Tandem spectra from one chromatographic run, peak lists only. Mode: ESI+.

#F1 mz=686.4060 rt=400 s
310.0858 100
686.3972 70
251.1744 34
125.1342 24
377.3111 23
311.0710 20
378.3167 18
570.2647 18
196.0524 18
89.0645 18
293.0876 18
157.1061 18
93.0702 17
626.5038 17
407.3293 13
670.4373 12
206.1641 12
345.2516 12
587.3720 11
147.0745 11
283.2677 11
313.0881 11
644.3867 10
311.0927 10
264.1487 10
412.3232 9
341.2967 9
379.3416 9
671.5840 8
410.1736 8
286.1465 8
568.3736 8
657.3606 8
658.5787 8
617.7899 8
57.0568 7

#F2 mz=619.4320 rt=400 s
619.4368 100
245.2296 10
601.5229 10
339.2767 7
208.0961 6
584.2574 5
601.5566 5
447.3658 5
281.2455 4
124.1234 4
357.1465 4
233.1309 4
460.3735 3
339.2962 3
580.1244 3
229.0401 3
234.2303 3
589.3546 3
601.5054 3
415.1938 3
575.4958 3
534.3034 3
79.0514 3
600.5188 3
434.2290 3
546.3706 3
592.3836 3
229.0285 3
149.0531 2
403.2589 2
577.4094 2
604.3667 2
263.0434 2
151.1145 2
602.3683 2

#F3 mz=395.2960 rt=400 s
377.3176 100
378.3188 75
293.2274 71
311.2359 59
199.1465 48
265.1939 47
196.1123 41
251.1706 37
213.1707 36
312.2357 34
294.2271 34
211.1506 33
223.1455 31
253.1935 31
269.1912 31
363.2963 31
227.1386 30
185.1294 28
310.2321 25
115.0596 24
325.2503 24
237.1556 23
168.0852 22
211.1613 21
309.2319 20
335.2783 20
109.0980 20
308.2373 18
273.1883 17
83.0845 17
321.2485 17
283.1957 17
251.1824 16
307.2546 16
284.2446 15
283.2454 15

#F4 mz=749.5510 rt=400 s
461.2483 100
649.4418 61
658.4312 34
734.5015 31
184.1097 31
332.0230 30
217.1307 29
368.3645 29
313.1806 25
601.5052 25
441.2508 24
373.1619 23
293.0284 23
362.1613 21
480.2695 19
545.8618 19
201.0587 18
624.5173 18
646.4371 18
217.0499 17
704.4796 17
461.2180 16
697.5286 16
395.2661 16
734.5717 16
342.4201 15
330.1623 15
237.1515 14
378.3227 14
473.0791 13
480.3563 13
217.1163 12
406.2838 12

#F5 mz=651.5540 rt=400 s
377.3204 100
234.0740 70
610.3882 60
378.3230 43
611.3926 28
293.2248 19
253.1974 10
379.3262 9
612.3812 8
339.2891 6
235.0772 6
294.2309 5
251.1699 4
185.1234 4
353.3057 4
355.2731 4
251.1819 3
651.5504 3
254.2016 3
253.1851 3
291.2141 3
252.1889 3
340.2901 3
81.0679 3
121.1038 2
147.1232 2
515.3959 2
209.1368 2
155.0891 2
185.1351 2
125.1295 2
249.1324 2
635.3523 2
245.2267 2
266.2382 2
391.2668 2

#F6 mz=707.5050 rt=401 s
377.3190 100
292.0789 52
121.1020 19
668.4170 17
232.0568 15
669.3854 13
251.1774 13
302.1323 12
619.3403 12
331.2366 11
620.4404 11
239.0510 10
269.2350 10
316.1226 10
253.1909 10
125.1312 10
270.0733 9
692.6639 9
669.1559 9
676.2706 9
378.3153 8
688.6233 8
302.1047 8
367.0892 8
195.1059 8
252.1762 8
666.4573 7
183.1131 7
388.2878 7
669.3561 7
668.3855 7
286.1813 6
226.1798 6
245.9734 5
342.2983 5
648.1727 5

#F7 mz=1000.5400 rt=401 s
624.1615 100
624.1860 36
291.1758 30
998.7868 29
659.3536 28
625.1959 22
626.1958 16
626.1628 16
785.4501 14
497.3369 13
395.0751 11
377.3125 10
429.0996 9
625.1292 9
608.2054 9
998.5740 9
379.3407 9
606.1506 8
121.0989 8
411.2325 7
818.6859 7
481.3435 6
578.1450 6
831.6033 6
212.0275 6
281.0569 6
524.1721 6
430.0922 5
342.0064 5
618.4612 5
928.6251 5
356.0567 4
625.1563 4
376.3139 4
982.4555 4
656.4106 4

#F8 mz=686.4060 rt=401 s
686.4005 100
377.3251 67
310.0937 44
409.2666 43
572.3594 38
677.0508 37
643.4230 34
302.2889 30
642.3934 30
119.0856 30
191.0651 28
262.1467 28
671.3478 27
378.2952 26
355.2791 25
308.0674 24
423.1466 23
134.0854 22
309.0463 22
249.0901 22
654.3078 20
231.1153 20
192.0565 19
279.2038 18
265.1918 18
648.3719 17
294.1676 17
248.0870 15
583.4932 15
615.4852 15
627.4545 15
401.3235 14
638.3649 14
311.0853 14
669.5097 14
149.0587 13

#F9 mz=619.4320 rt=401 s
619.4393 100
121.1044 4
341.3106 4
579.4088 4
399.2355 3
340.2722 3
601.5165 3
566.3505 3
157.0956 3
133.1014 3
253.2606 3
290.2539 3
374.2870 3
578.3203 3
262.2394 3
382.3730 2
617.4933 2
81.0741 2
209.0909 2
363.2772 2
530.3198 2
536.6243 2
546.3759 2
490.2292 2
382.1949 2
323.2662 2
403.9017 2
536.2914 2
145.1010 2
339.2465 2
222.1379 2
227.1471 2
280.2293 2
131.0814 2
576.4814 2
195.0533 2

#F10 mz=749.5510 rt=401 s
509.1577 100
183.1160 94
504.3800 82
749.5466 79
215.1087 62
667.3648 58
307.1993 56
731.4838 56
377.3158 54
284.1274 52
244.0712 50
392.1669 50
734.5881 48
185.1269 48
346.2945 48
371.1547 43
511.1523 42
295.1903 42
482.4044 41
694.2721 40
681.3911 38
313.1575 38
412.1196 38
335.0307 36
603.2131 35
144.0927 34
188.0361 34
131.0811 33
545.3867 32
708.4030 32
638.3741 30
565.3112 29
237.1628 28
437.2220 28
603.4141 28
707.4476 28

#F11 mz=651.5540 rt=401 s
377.3166 100
234.0755 63
610.3811 61
378.3203 54
611.3918 15
339.2986 14
493.4005 13
251.1803 13
379.3262 10
252.1803 10
217.0408 9
294.2306 9
612.3813 9
501.3746 8
293.2269 8
340.2987 7
263.2431 6
355.2787 6
307.2457 6
530.3341 6
339.2826 6
353.3027 5
515.3773 5
253.1982 5
195.1247 4
235.0723 4
276.0894 4
149.1319 4
121.0995 4
611.4279 4
601.5114 4
163.1461 4
239.1752 4
269.2331 4
156.1496 4
651.5504 4

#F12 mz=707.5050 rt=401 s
377.3187 100
292.0789 53
707.4990 45
668.3929 34
378.3160 33
253.1974 15
526.3360 13
232.0574 12
155.0792 12
629.5576 10
562.2189 10
548.4969 10
378.3287 10
665.4125 9
669.3962 9
396.2755 9
666.3856 9
525.3345 8
692.5013 8
125.1388 7
442.2397 7
197.1324 7
252.1768 7
294.2312 7
202.1102 7
475.2693 7
427.3022 6
83.0097 6
457.3723 6
272.0741 6
623.3461 6
452.1359 6
484.3422 6
705.5354 6
704.6504 5
290.0066 5

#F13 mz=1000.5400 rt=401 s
624.1696 100
606.1552 59
625.1561 52
378.1315 30
464.1216 29
857.4949 28
592.1623 21
317.2255 17
574.3574 16
885.4355 16
509.2105 15
683.5374 15
675.1475 12
846.4250 11
607.1724 11
281.0455 11
782.1405 11
624.1339 11
354.1338 10
303.0913 9
562.2602 9
985.4427 9
590.1603 8
757.4556 8
1000.5391 8
675.0820 8
936.5032 8
998.8076 8
606.9164 8
561.1481 7
674.1279 7
115.0631 6
377.3200 6
575.2362 6
623.1735 6
401.0884 6

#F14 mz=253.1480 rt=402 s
237.1626 100
197.1339 32
173.1365 29
185.1352 21
238.1687 21
157.1027 21
196.1202 20
159.1185 18
195.1139 18
209.1354 14
183.1184 13
171.1230 11
145.1017 11
223.1396 10
158.1020 9
222.1876 7
181.0979 6
184.1224 6
141.0741 5
211.1361 5
198.1320 5
210.1370 4
155.0858 4
109.1021 4
211.1508 4
187.1479 3
160.1188 3
153.0684 3
142.0815 3
81.0706 3
107.0933 3
161.1339 3
167.0596 3

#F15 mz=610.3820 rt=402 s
377.3194 100
234.0736 77
610.3839 16
378.3143 14
378.3339 13
235.0723 10
183.1207 7
293.2273 7
518.3488 6
595.3340 6
285.2459 6
523.2949 5
197.1221 5
353.2597 5
149.1368 5
252.1927 4
550.2783 4
125.1359 4
577.4130 4
541.2343 4
418.2194 4
531.1047 4
571.3691 4
569.3870 3
578.3475 3
251.1912 3
261.1729 3
281.2294 3
246.2276 3
591.5333 3
347.1792 3
379.3185 3
418.1997 3
251.1760 3
316.2701 3
326.2694 3

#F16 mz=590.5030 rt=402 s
276.2708 100
277.2714 32
262.2524 26
259.2462 20
531.5001 17
161.1332 14
530.4952 13
250.2494 11
262.2748 10
147.1147 9
350.2950 9
504.2344 9
398.3449 8
260.2401 8
272.2586 8
233.2284 8
277.2530 8
512.4883 7
522.2663 6
119.0873 6
263.2562 6
272.2462 6
490.2567 6
163.1067 5
163.0411 5
379.2878 5
530.3094 5
279.1815 5
296.2544 4
125.1300 4
505.2308 4
572.4418 4
551.3869 4
83.0831 4
227.1733 4
251.1869 4

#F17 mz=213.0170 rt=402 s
167.0617 100
195.0577 52
185.0737 24
168.0653 19
197.0747 6
157.1020 5
141.0479 4
176.0385 3
79.0558 3
167.1059 3
169.0992 3
185.1336 2
196.0479 2
186.0783 2
171.1129 2
143.0816 2
169.0667 2
131.0909 2
140.0489 1
197.1372 1
167.1618 1

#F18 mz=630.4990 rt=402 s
570.4902 100
267.1554 87
261.2107 71
375.2462 71
337.2343 59
445.1364 58
375.2898 57
556.1401 56
435.0663 47
614.4765 47
311.2964 46
590.4034 44
251.0758 43
292.2200 41
338.2810 41
373.2751 36
177.0546 36
373.2313 36
351.2083 34
379.0775 34
173.1215 33
199.1393 32
306.2793 32
337.2690 32
257.2165 29
588.3649 29
265.1697 29
570.5093 29
442.3840 27
614.2065 27
615.3738 27
590.1546 26
375.2621 26
252.0826 25
572.3600 25
460.2567 25

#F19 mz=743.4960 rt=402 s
743.4919 100
601.5146 80
602.5202 42
365.1425 20
366.1504 19
601.5477 13
603.5261 9
379.3424 8
307.2913 8
741.6410 8
378.3244 8
366.1240 6
339.3001 6
209.1340 6
368.1356 5
703.4575 5
364.1379 5
134.0611 5
565.5024 5
705.3126 5
401.9049 5
479.3895 5
520.3784 4
617.3897 4
370.0831 4
638.3409 4
163.0854 4
379.3231 4
146.1036 3
251.1869 3
183.0637 3
336.1365 3
615.3622 3
650.3758 3
324.0337 3
482.3168 3

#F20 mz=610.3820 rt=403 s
377.3181 100
610.3791 41
293.2263 30
378.3339 19
234.0639 16
253.1926 15
262.2116 13
234.0789 13
107.0871 10
417.3134 10
241.1802 9
551.3314 9
176.0568 9
183.1221 9
354.2747 9
251.1739 8
307.1025 8
197.0842 8
234.0983 8
599.5367 7
231.2046 7
418.2910 7
327.2435 7
314.2735 7
277.2083 6
294.1878 6
294.2288 6
227.1824 6
335.2331 6
521.4086 6
579.3546 6
333.2013 6
284.2717 6
415.2668 6
569.3483 6
392.1411 5

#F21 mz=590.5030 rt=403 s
276.2702 100
262.2533 40
530.5073 30
350.3006 15
531.4882 14
530.4737 13
484.4940 12
552.3488 10
277.2730 9
259.2450 9
377.3188 9
133.1033 8
532.3331 8
147.1172 7
532.4953 7
217.1893 7
263.2578 6
321.2360 6
278.2654 6
317.1908 6
317.2560 5
572.5280 5
121.1023 5
359.2400 5
312.2847 4
93.0716 4
504.2376 4
527.5233 4
546.3474 4
237.1732 4
508.3121 4
153.0549 4
260.2484 4
337.2911 4
165.0460 4
426.3519 4

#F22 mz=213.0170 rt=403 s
167.0601 100
195.0573 51
185.0735 21
168.0642 18
186.0661 8
140.0466 5
196.0591 4
169.0968 3
157.1024 3
197.1369 3
184.1223 2
147.0621 2
142.0761 2
185.1657 2
137.8468 2
199.1203 2
159.1212 2
171.1139 1
172.0339 1

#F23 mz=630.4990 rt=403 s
375.2596 100
474.3060 70
570.4788 52
163.1507 44
591.3774 39
335.2563 39
615.3911 35
380.3370 34
133.0801 26
352.2612 24
615.4808 23
189.1651 22
592.1412 21
311.2915 20
585.3323 20
623.1608 19
573.3813 18
303.2523 18
337.2718 18
403.1847 18
614.4310 18
365.2976 17
591.4393 17
613.2393 17
353.1866 17
81.0153 16
337.2413 16
297.1855 15
163.1105 15
588.1897 15
436.3526 15
253.0858 14
261.2283 14

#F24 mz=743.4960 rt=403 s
601.5171 100
602.5231 55
743.4877 36
601.4852 21
603.5242 16
311.2971 14
366.1429 11
620.2516 10
402.2929 10
366.1601 10
173.1234 10
547.3293 10
107.0866 9
364.1366 9
309.2996 9
603.5410 8
353.1917 8
712.4038 8
617.7090 8
377.3176 8
526.3506 8
319.1290 7
337.2776 7
575.5378 7
710.4701 7
631.3948 7
682.3170 7
537.2993 6
378.3079 6
713.4974 6
241.1985 6
312.2801 6
356.2221 6
316.1026 6
701.4478 6
379.3267 6

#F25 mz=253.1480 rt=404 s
237.1643 100
197.1277 24
238.1694 17
171.1216 17
173.1365 16
224.1529 14
195.1209 13
183.1202 11
156.0972 10
167.0827 10
211.1493 10
196.1144 10
174.1322 10
187.1510 9
209.1275 9
222.1373 9
195.1084 8
143.0829 8
165.0662 7
210.1376 7
159.1110 7
223.1505 6
184.1142 6
131.0865 6
157.0972 6
155.0915 6
93.0749 6
160.1210 6
81.0678 6
172.1104 5
161.1272 5
128.0565 5
198.1427 5
181.1064 5
177.0495 5
142.0755 5

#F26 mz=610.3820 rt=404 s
377.3200 100
283.2632 98
251.1773 26
284.2668 19
378.3243 19
293.2255 17
234.0688 15
252.1742 15
225.1625 14
234.0822 13
236.0937 12
183.1142 9
290.1997 9
311.2957 7
539.4396 6
262.2456 6
107.0845 6
279.2174 5
155.0865 5
145.1083 5
377.3967 5
235.0710 5
571.3422 4
294.2372 4
440.0923 4
568.3373 4
191.1140 4
283.3353 4
252.1882 4
244.0893 4
319.2195 4
285.2482 4
333.1988 4
379.3113 3
313.2670 3
445.2295 3

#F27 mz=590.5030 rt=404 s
276.2672 100
530.4973 45
105.0707 25
259.2446 21
415.3320 15
262.2535 14
277.2733 13
534.3758 12
161.1358 11
173.1405 11
263.2563 11
311.2984 9
358.1338 9
377.3218 9
263.2325 8
311.2819 8
94.0673 8
552.3829 8
475.2766 8
553.3315 7
572.3741 7
250.2509 7
254.1713 7
210.0695 7
398.1998 7
549.3753 7
509.3104 6
295.0979 6
329.3096 6
259.2577 6
186.9896 6
289.0339 6
350.3040 6
175.1468 5
570.4351 5
244.2119 5

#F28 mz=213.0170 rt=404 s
167.0605 100
195.0557 29
185.0740 23
168.0651 15
196.0605 6
159.1141 6
131.0858 3
199.0974 3
95.0873 3
197.0592 2
152.0791 2
194.1213 2
186.0786 2
158.1015 1
173.1362 1
181.1008 1
141.0545 1
210.2031 1
156.0931 1
153.0670 1
153.0521 1

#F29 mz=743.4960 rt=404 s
311.2956 100
601.5240 42
743.5010 31
602.5247 22
312.3082 21
603.5297 18
547.3652 13
364.1378 12
602.5012 12
631.3973 9
575.5602 8
337.2716 8
604.5371 7
365.1506 7
575.4985 6
701.4287 6
368.0670 6
377.3179 5
699.4141 5
741.6462 5
366.1589 5
369.1051 5
463.3643 5
313.2985 5
683.5021 5
248.2340 5
405.3076 5
534.3683 5
300.2754 5
710.7358 4
702.3517 4
375.2883 4
237.1112 4
336.0559 4
516.3737 4
713.4907 4

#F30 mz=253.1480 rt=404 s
237.1610 100
197.1359 50
171.1187 40
183.1171 35
238.1633 28
172.1278 21
195.1146 20
184.1204 20
173.1361 18
143.0848 17
223.1413 17
209.1297 15
145.1003 14
159.1191 14
187.1471 14
210.1390 12
131.0895 12
181.0977 11
81.0659 11
220.1335 10
224.1552 9
142.0668 9
211.1534 9
175.1452 8
109.1005 7
198.1363 7
196.1141 7
196.1611 7
142.0807 6
226.1668 6
156.0902 6
234.1172 6
186.1321 6
213.9844 6
121.0954 5
139.0794 5

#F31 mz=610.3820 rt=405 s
377.3200 100
234.0735 47
378.3224 25
283.2679 18
610.3890 16
251.1794 14
293.2283 13
284.2686 10
283.2469 8
69.0697 8
252.1813 7
253.1961 6
235.0745 6
294.2334 5
125.1357 3
279.2081 3
379.3260 2
227.1775 2
83.0875 2
157.0985 2
254.2038 2
197.1367 2
197.1263 2
367.3145 2
311.3031 2
158.1064 2
224.1561 2
81.0681 2
335.2725 2
591.4932 2
297.2587 2
271.2213 2
171.1211 1
508.4189 1
298.2606 1
233.0618 1

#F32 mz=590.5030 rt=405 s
195.0620 100
276.2660 70
530.4906 69
551.3723 61
350.2990 51
317.1965 43
109.0978 41
383.1614 41
392.1362 39
350.3196 39
93.0741 39
124.1182 37
387.2435 37
120.0953 36
266.2423 34
418.1684 34
262.2511 31
260.2445 30
575.3927 30
317.1794 29
279.1664 29
96.0855 28
200.1263 28
249.1667 28
531.4949 27
474.0765 27
163.0460 26
307.2900 23
311.2812 23
531.4693 23
252.1836 22
297.2485 22
407.3265 22
447.2257 22
194.0831 21
313.2734 21

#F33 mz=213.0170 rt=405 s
167.0609 100
195.0549 21
185.0716 17
198.1434 14
168.0655 13
158.1066 10
185.0961 5
117.0748 5
158.0963 5
144.0891 4
159.1098 3
184.1111 3
197.1329 3
147.0772 3
156.0903 3
187.1181 3
114.0497 3
128.0580 3
168.0900 2
184.1289 2
186.0784 2
143.0852 2
155.0853 1
196.0651 1

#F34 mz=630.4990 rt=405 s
377.3221 100
630.5047 28
250.0708 16
183.1146 13
293.2228 12
297.2671 8
378.3237 7
177.1553 7
263.2425 6
568.4121 6
549.2982 5
597.4789 5
588.5106 5
243.2076 5
337.2739 5
601.3811 5
253.1861 5
161.1111 4
125.0956 4
349.1921 4
376.2593 4
614.4761 4
187.1506 4
383.1093 4
303.2340 4
376.2949 4
416.2557 3
375.2489 3
237.0424 3
282.2888 3
590.3583 3
447.2652 3
284.2774 3
359.1705 3
601.6387 3
591.3115 3

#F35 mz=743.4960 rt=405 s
311.2953 100
312.2994 28
601.5209 20
602.5305 8
603.5421 7
378.3229 7
368.1427 6
575.4818 6
365.0679 5
457.2424 5
133.0843 4
366.1504 4
375.3086 4
225.0397 4
686.8286 4
488.4072 4
89.0583 4
236.1600 4
377.3206 4
544.4643 3
603.5937 3
637.3310 3
368.0974 3
704.3866 3
443.3593 3
333.1570 3
72.0832 3
503.3177 3
533.3083 3
567.2894 3
707.3737 3
334.1690 3
477.3859 3
726.5287 3
485.3415 3
705.4210 3

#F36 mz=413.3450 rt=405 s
395.3683 100
109.0647 41
97.0637 37
396.3700 24
241.1971 16
173.1306 15
149.1222 14
255.2121 11
233.1873 10
123.0833 10
201.1592 9
361.1985 8
187.1468 8
221.2253 7
191.1394 7
283.2456 7
333.0381 7
229.1978 7
297.2596 7
135.1162 7
159.1146 7
199.1465 7
111.1197 7
95.0848 6
133.0992 6
165.1649 6
110.0664 6
316.2747 6
259.2089 6
311.2659 6
119.0836 6
151.1495 5
396.4424 5
109.0978 5
213.1553 5
269.2271 5

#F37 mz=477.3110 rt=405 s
445.3085 100
401.3205 88
319.1692 79
275.1786 45
446.3154 36
402.3242 33
309.2574 24
321.1854 19
183.1175 18
276.1837 17
320.1726 15
305.1558 11
347.2715 10
359.2745 9
427.3011 9
227.1042 9
377.2466 9
265.1209 8
403.2629 8
345.2602 8
389.2437 8
447.3131 7
221.1290 7
333.2590 7
379.2602 6
277.1902 6
365.2541 5
261.1611 5
322.1956 5
403.3301 5
247.1440 5
346.2605 4
428.3028 4
404.2736 4
353.2415 4
301.1588 4

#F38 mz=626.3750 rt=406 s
377.3208 100
250.0689 100
378.3235 30
293.2250 20
626.3831 17
253.1989 14
251.0701 10
251.1742 7
125.1323 7
608.5600 6
252.1841 6
183.1210 5
379.3260 4
279.2100 4
251.1881 4
123.1163 4
227.1817 4
375.2973 3
210.1365 3
121.1001 2
294.2218 2
289.1392 2
69.0715 2
252.0796 2
269.2225 2
307.2359 2
586.3911 2
184.1185 2
250.2240 2
234.0650 2
237.1619 2
297.2615 2
313.2766 2
570.1828 2
584.3785 2
81.0695 2

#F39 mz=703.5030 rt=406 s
703.4964 100
664.3959 66
270.0737 57
665.4009 24
271.0793 7

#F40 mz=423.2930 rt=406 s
391.2930 100
407.2896 89
381.3207 86
392.2955 82
267.1753 58
283.1701 58
273.1563 41
213.1295 39
251.1833 39
183.1165 33
255.2031 33
301.1807 28
407.2646 27
385.2942 25
321.2274 24
137.1317 22
187.0732 22
221.1318 21
275.1671 21
341.3004 20
155.0838 19
224.1538 19
406.3157 19
382.3100 19
226.1295 18
299.1987 17
394.3209 17
145.0692 17
199.1502 16
323.2313 16
373.2877 16
309.2073 15
245.1186 15
207.0999 15
209.1333 15
244.1706 14

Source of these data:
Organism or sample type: Lecanicillium psalliotae
Mass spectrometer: Xevo TQ MS
Medium: brown rice
Strain: H35
Study: L psaliote H35 pure compared on three substrates
